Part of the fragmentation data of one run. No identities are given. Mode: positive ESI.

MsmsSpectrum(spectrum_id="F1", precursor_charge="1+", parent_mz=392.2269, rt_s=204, peak_mz=[99.0728,101.0239,111.0757,113.1195,115.1362,123.0688,125.0701,127.0663,157.1303,171.1192,262.1902,280.1380,329.2550,332.1652,334.3768,336.9764,341.2885,356.2872,357.2256,373.4588,374.2982,375.2543], RelativeIntensity=[26.4,9.6,10.8,25.9,11.5,11.2,7.0,8.7,29.3,9.7,10.0,7.0,9.9,9.9,6.4,11.7,8.9,6.9,31.2,12.3,54.4,100.0])

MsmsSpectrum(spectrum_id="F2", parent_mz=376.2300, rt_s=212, peak_mz=[97.0566,99.0082,101.1341,111.1136,113.0586,115.0461,123.1294,127.0504,139.1553,141.0614,157.0517,169.1483,171.1387,246.1653,299.1083,301.1266,313.2130,316.2682,331.1942,341.1637,358.2693,359.1683], RelativeIntensity=[9.7,34.2,4.1,7.8,11.8,6.5,5.8,4.4,3.8,4.3,42.7,6.3,5.2,4.8,6.2,5.7,4.1,4.9,4.7,39.2,15.1,100.0])

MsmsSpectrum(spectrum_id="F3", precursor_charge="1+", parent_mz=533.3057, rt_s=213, peak_mz=[255.1383,327.2390,343.1325,403.2502,405.0675,419.2578,433.2197,435.1796,443.1799,445.3044,457.3231,470.8940,472.7159,473.3694,474.1360,475.2043,497.2500,498.2519,501.2987,515.3132,516.2512,524.8193], RelativeIntensity=[7.1,14.3,13.8,41.4,6.6,10.6,7.1,8.2,8.5,16.2,7.2,10.2,8.4,18.5,7.6,19.7,13.5,20.3,9.1,100.0,59.5,66.9])

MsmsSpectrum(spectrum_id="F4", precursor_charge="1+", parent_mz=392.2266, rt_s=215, peak_mz=[101.1304,109.1056,111.1075,113.1227,123.1311,137.1551,141.1106,157.0486,171.1581,210.0524,262.2387,280.2002,325.3073,329.2476,332.2935,337.0483,341.2090,356.1697,357.2882,373.4403,374.3204,375.2084], RelativeIntensity=[8.7,7.2,7.3,21.1,13.3,7.6,8.2,24.4,7.0,8.3,7.6,6.9,6.8,11.0,7.0,8.7,12.5,8.6,35.2,14.7,73.7,100.0])

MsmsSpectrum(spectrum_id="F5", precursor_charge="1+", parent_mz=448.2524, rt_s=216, peak_mz=[97.0547,99.0426,109.0406,111.0535,113.0160,115.0628,123.0199,125.0866,141.1582,157.0798,169.0623,187.1474,204.1505,318.2209,371.2077,381.2122,385.2670,388.2607,413.2615,429.2370,430.4047,431.2134], RelativeIntensity=[15.1,22.4,17.6,9.7,15.7,18.7,14.6,10.7,15.2,18.8,35.0,11.6,12.5,37.8,14.6,12.0,9.7,10.1,30.9,11.4,47.2,100.0])

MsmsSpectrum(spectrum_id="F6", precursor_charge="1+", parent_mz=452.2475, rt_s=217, peak_mz=[97.1310,99.0188,101.0969,111.0285,113.0770,122.9980,157.0897,321.1991,322.1398,364.1772,387.4695,388.1530,392.2674,394.2727,395.1134,396.1237,406.2968,417.1430,418.3019,433.3504,434.1930,435.2263], RelativeIntensity=[6.5,14.3,4.8,8.9,16.6,10.0,7.7,5.8,5.0,5.9,5.1,59.2,11.8,5.5,29.8,100.0,4.9,5.8,6.7,21.6,99.5,30.0])

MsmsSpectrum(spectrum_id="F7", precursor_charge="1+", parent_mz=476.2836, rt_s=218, peak_mz=[113.0625,123.1310,157.0673,291.2167,305.1520,309.2918,347.2620,363.3311,377.2102,378.9893,389.2695,400.2820,403.3328,415.0794,417.2003,419.2220,431.3457,441.2466,442.2415,458.5232,459.2851,460.2497], RelativeIntensity=[6.4,6.9,5.0,6.8,7.0,4.4,9.9,4.1,4.3,4.2,6.4,8.9,6.2,5.5,17.7,12.1,12.4,10.3,12.8,13.6,100.0,73.0])

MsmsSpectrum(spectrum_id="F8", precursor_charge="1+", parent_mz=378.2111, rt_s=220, peak_mz=[97.1053,98.9749,101.0536,109.1345,111.1429,113.1526,115.1099,123.1601,125.1363,139.0637,141.1545,155.1442,157.0899,171.1487,231.0392,236.8274,248.2469,318.1151,342.2932,343.2686,360.2477,361.1724], RelativeIntensity=[59.9,77.4,36.8,25.9,40.2,64.6,79.3,28.5,17.5,15.6,47.4,14.3,58.0,16.6,13.0,13.1,51.4,14.3,14.0,32.7,99.8,100.0])

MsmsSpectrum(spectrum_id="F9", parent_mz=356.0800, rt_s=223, peak_mz=[119.0600,120.0632,204.0629,205.0673,236.0344,237.0380,238.0295,320.0990,321.1061,322.1106,323.1128,356.0844], RelativeIntensity=[28.9,12.9,2.7,2.7,14.9,18.0,14.0,2.0,12.2,23.5,3.0,100.0])

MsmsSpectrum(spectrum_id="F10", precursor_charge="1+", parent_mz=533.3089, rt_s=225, peak_mz=[138.1607,170.0451,175.9602,215.0826,241.1573,270.2351,315.1657,394.3293,403.3300,445.2005,469.4038,473.2690,475.4106,487.4862,488.3308,497.5673,498.4247,501.3219,515.3163,516.2991,524.9657,527.4276], RelativeIntensity=[5.6,9.9,4.4,28.5,11.6,16.0,92.8,11.7,7.8,7.7,4.6,10.6,7.2,5.0,100.0,7.0,9.5,8.3,36.2,18.8,21.5,5.0])

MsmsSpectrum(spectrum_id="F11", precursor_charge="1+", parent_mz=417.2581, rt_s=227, peak_mz=[97.0719,99.1299,123.0601,125.1035,139.1715,153.0704,157.1188,169.1172,171.1237,269.1808,270.1561,287.2293,288.1941,341.2039,343.2484,355.3024,358.2278,365.2278,373.2550,383.2226,400.4120,401.2110], RelativeIntensity=[5.5,14.3,9.0,3.6,3.2,3.6,7.9,4.7,4.7,4.4,3.7,4.0,3.4,19.5,3.4,4.0,4.1,3.3,3.8,23.5,13.8,100.0])

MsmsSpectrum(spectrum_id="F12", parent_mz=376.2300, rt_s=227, peak_mz=[99.0551,101.0670,109.1122,113.0849,115.0985,123.1327,125.0639,137.1052,139.1565,141.0726,157.0449,169.2197,299.0988,301.1101,313.2383,316.2779,320.9612,340.1415,341.1902,357.2129,358.3196,359.1954], RelativeIntensity=[31.7,3.4,3.3,11.3,7.7,5.1,3.6,3.2,3.6,4.6,47.7,7.4,7.4,4.8,3.8,3.7,3.5,4.7,34.0,3.4,19.7,100.0])

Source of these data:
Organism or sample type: Homo sapiens
Acquired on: LTQ Velos ETD
Material: blood plasma
Method: LC-MS/MS lipidomics, positive mode
Dataset: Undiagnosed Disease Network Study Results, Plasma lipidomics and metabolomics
